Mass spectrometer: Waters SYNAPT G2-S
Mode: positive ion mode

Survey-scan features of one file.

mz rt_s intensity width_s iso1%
104.100 662 3.1e2 13 -
381.255 662 2.1e2 18 -
501.300 664 3.9e2 13 -
364.326 664 3.4e2 35 -
652.433 664 3.3e2 24 -
285.333 664 3.2e2 102 -
324.255 664 2.9e2 78 -
429.095 664 2.8e2 35 -
187.139 667 5.3e2 33 -
183.108 667 4.4e2 23 -
516.314 667 2.8e2 15 -
228.221 667 2.5e2 31 -
246.227 669 5.5e2 10 -
393.214 669 4.3e2 47 -
119.082 669 3.3e2 52 -
210.181 669 2.4e2 11 -
332.267 669 1.7e2 22 -
320.298 671 2.9e2 17 -
307.046 671 2.4e2 18 -
753.269 673 2.5e2 21 -
191.139 673 1.9e2 17 -
371.230 675 5.1e2 37 -
251.174 675 3.3e2 31 -
481.272 675 2.8e2 19 -
365.162 675 2.6e2 9 -
321.132 677 2.9e2 26 -
760.235 681 5.3e2 11 -
779.449 681 5.0e2 24 -
332.357 681 3.9e2 37 -
349.186 682 5.2e2 29 -
362.309 682 4.0e2 28 -
269.302 682 3.5e2 20 -
125.100 682 1.8e2 24 -
537.176 684 2.5e2 34 -
432.288 686 4.5e2 43 -
476.315 688 4.8e2 78 -
335.343 688 4.7e2 67 -
710.229 692 5.4e2 48 -
111.085 692 5.2e2 39 -
520.343 692 5.0e2 41 -
648.400 692 3.0e2 48 -
170.123 694 4.1e2 24 -
316.286 696 4.7e2 48 -
156.071 696 3.8e2 73 -
944.350 696 3.2e2 21 -
175.114 696 2.8e2 17 -
321.133 696 2.4e2 20 -
904.452 698 4.8e2 26 -
769.362 699 4.8e2 15 -
432.289 699 4.5e2 26 -
516.553 699 2.6e2 46 -
415.260 705 4.4e2 99 -
296.294 705 2.9e2 15 -
714.498 707 4.9e2 28 -
608.400 707 4.0e2 39 -
288.253 707 3.0e2 20 -
224.124 709 5.2e2 34 -
779.831 709 4.6e2 15 -
89.053 709 2.7e2 15 -
300.290 711 5.2e2 31 -
476.320 711 4.9e2 28 -
952.555 711 4.7e2 32 -
276.920 713 5.4e2 50 -
268.300 713 5.1e2 17 -
110.064 713 4.8e2 41 -
769.541 713 4.7e2 9 -
388.259 715 5.5e2 20 -
324.255 715 3.9e2 84 -
198.939 715 3.8e2 47 -
177.107 715 3.2e2 119 -
254.936 718 4.7e2 39 -
234.146 718 3.2e2 58 -
132.095 720 4.4e2 50 -
846.088 720 3.2e2 15 -
149.019 720 2.8e2 56 -
260.963 722 5.3e2 45 -
652.431 722 4.0e2 16 -
362.310 722 3.6e2 35 -
596.214 726 5.2e2 62 -
781.723 726 4.7e2 9 -
358.218 726 4.4e2 20 -
696.463 728 3.6e2 75 -
834.949 731 5.4e2 16 -
239.147 731 4.7e2 69 -
371.331 731 3.3e2 35 -
943.352 731 2.5e2 26 -
520.345 733 4.4e2 39 -
202.176 733 4.3e2 24 -
716.509 735 4.7e2 20 -
138.049 735 4.0e2 24 -
183.107 735 3.1e2 32 -
364.324 737 4.5e2 47 -
761.253 739 5.6e2 64 -
84.074 739 4.4e2 14 -
476.316 739 4.3e2 13 -
306.307 744 4.4e2 69 -
675.223 744 4.3e2 39 -
133.080 746 5.5e2 133 -
781.636 746 4.7e2 37 -
781.544 748 4.4e2 20 -
